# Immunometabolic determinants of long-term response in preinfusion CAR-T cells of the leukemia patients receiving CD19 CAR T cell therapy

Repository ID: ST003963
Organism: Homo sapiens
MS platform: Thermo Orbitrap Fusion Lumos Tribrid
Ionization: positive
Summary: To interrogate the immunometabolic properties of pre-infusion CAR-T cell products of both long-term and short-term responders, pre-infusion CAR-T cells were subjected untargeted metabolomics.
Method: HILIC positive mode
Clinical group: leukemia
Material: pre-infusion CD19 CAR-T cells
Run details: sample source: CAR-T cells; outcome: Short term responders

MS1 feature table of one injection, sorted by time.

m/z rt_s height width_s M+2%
371.327 278 7.0e5 3 -
268.263 278 5.1e5 3 -
429.380 278 1.0e5 4 -
218.211 278 4.9e5 22 -
156.149 278 1.0e5 10 -
199.181 278 9.3e4 20 -
159.028 279 1.5e5 12 -
195.099 279 1.3e5 8 -
223.098 279 6.7e5 4 -
622.408 279 1.9e5 5 -
329.316 279 1.7e5 6 -
189.123 279 1.3e5 24 -
115.086 280 4.5e5 12 -
268.104 281 4.2e5 24 -
178.284 281 2.0e5 3 -
706.589 281 2.8e5 5 -
608.391 281 1.4e5 4 -
594.377 282 4.3e5 4 12
401.348 282 4.3e5 4 -
785.652 282 8.7e4 3 -
225.114 282 4.0e5 4 -
729.590 282 2.0e5 4 -
731.605 282 1.7e5 4 -
559.949 282 8.9e4 24 -
154.044 282 8.7e4 30 -
400.342 283 4.4e5 3 -
717.590 283 1.6e5 4 -
184.073 283 5.7e5 5 -
580.361 283 3.4e5 4 -
422.196 283 2.6e5 29 -
78.175 283 2.6e5 4 -
216.028 283 2.0e5 32 -
78.176 283 1.4e5 3 -
638.439 283 1.2e5 3 -
371.265 283 1.1e5 6 -
218.023 283 1.1e5 26 -
761.627 283 9.7e4 4 -
701.559 284 8.6e5 4 -
301.285 284 6.1e5 7 -
689.559 284 3.4e5 5 -
